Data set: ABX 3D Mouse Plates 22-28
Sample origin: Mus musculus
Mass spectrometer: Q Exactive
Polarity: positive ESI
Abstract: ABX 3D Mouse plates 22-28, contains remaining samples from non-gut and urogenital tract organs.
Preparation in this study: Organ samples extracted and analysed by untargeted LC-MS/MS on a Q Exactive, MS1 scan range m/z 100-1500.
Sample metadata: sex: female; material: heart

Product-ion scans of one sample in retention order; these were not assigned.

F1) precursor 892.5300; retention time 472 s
below 5%: 694.035; 398.088; 235.008
5-20%: 286.051; 268.266; 185.077; 124.999; 91.915; 71.073
20-50%: 146.982
above 50% of base peak: 184.073; 86.097

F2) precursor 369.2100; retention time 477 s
5-20%: 262.133; 239.791; 124.046; 71.086; 71.024
above 50% of base peak: 369.209

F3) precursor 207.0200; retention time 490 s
below 5%: 165.114; 142.975; 138.980; 116.972; 84.960; 84.946; 74.938
5-20%: 184.002; 165.991; 156.991
20-50%: 133.975
above 50% of base peak: 115.964

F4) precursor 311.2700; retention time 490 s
5-20%: 255.210; 227.178; 208.209; 159.117; 149.042; 109.101; 95.086; 69.070; 67.054; 60.965
above 50% of base peak: 311.272

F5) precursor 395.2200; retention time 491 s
5-20%: 203.021; 167.037
20-50%: 349.189; 199.026; 187.026; 185.011; 177.006; 170.995; 158.995; 145.016; 131.000; 116.984; 116.972
above 50% of base peak: 331.178; 313.167; 189.006; 174.990; 173.011

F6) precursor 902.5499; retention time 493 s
5-20%: 774.159; 460.133; 189.214; 185.077; 146.122; 131.172; 97.892; 95.085; 55.035
20-50%: 86.096
above 50% of base peak: 184.074

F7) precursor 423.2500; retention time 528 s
5-20%: 199.026; 185.010; 170.995
20-50%: 377.220; 203.021; 187.026; 181.052; 158.996; 145.016; 131.000; 116.985; 116.972
above 50% of base peak: 359.210; 341.198; 189.006; 177.006; 174.990; 173.011

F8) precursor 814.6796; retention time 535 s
below 5%: 732.431; 616.602; 305.718; 152.960; 120.966; 67.055
5-20%: 252.269; 86.097
20-50%: 264.269
above 50% of base peak: 184.073

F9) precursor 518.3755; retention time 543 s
below 5%: 476.922; 474.323; 418.260; 320.358; 306.132; 182.052; 57.070
5-20%: 362.195; 249.068
20-50%: 473.318; 417.256; 305.130
above 50% of base peak: 361.193

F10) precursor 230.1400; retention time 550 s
5-20%: 189.113; 175.821; 173.976; 148.087; 140.143; 112.999; 64.024
above 50% of base peak: 230.142

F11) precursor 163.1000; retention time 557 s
below 5%: 149.884; 146.072; 136.062; 133.953; 123.091; 123.080; 121.076; 71.929
5-20%: 122.071; 105.033; 90.947
20-50%: 131.974; 72.937
above 50% of base peak: 163.098; 113.964

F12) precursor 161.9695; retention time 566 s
5-20%: 162.128; 161.107; 161.082
20-50%: 162.066
above 50% of base peak: 162.103

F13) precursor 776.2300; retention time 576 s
5-20%: 440.530; 429.091; 371.101; 356.070; 300.063; 286.010; 211.811
20-50%: 359.027; 281.051; 225.043; 223.063; 167.056; 149.045
above 50% of base peak: 355.070; 299.061; 285.009; 91.057; 73.047

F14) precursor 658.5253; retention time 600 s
5-20%: 498.390; 448.372; 424.389; 265.908; 264.267; 232.907; 219.155; 159.935; 58.074; 52.955
20-50%: 497.382
above 50% of base peak: 57.070

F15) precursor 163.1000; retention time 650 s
below 5%: 136.087; 58.953
5-20%: 122.072
above 50% of base peak: 163.098

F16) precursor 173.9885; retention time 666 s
above 50% of base peak: 132.081; 87.977

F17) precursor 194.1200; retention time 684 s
5-20%: 133.978; 87.977; 58.066
above 50% of base peak: 194.117; 135.044

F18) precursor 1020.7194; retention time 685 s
5-20%: 999.310; 855.841; 845.984; 201.157; 173.925
20-50%: 87.977
above 50% of base peak: 215.999; 173.989

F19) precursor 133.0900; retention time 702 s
below 5%: 118.967; 105.954; 90.001; 67.024; 52.982
5-20%: 117.960; 99.006
20-50%: 123.964; 98.007; 64.928
above 50% of base peak: 89.060; 89.002

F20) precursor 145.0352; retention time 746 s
below 5%: 145.035; 123.023; 120.966; 117.959; 107.950; 90.948; 72.937; 55.935; 53.939
5-20%: 126.955; 118.968; 104.008; 103.956; 97.008; 84.960; 62.929
above 50% of base peak: 122.019; 121.966
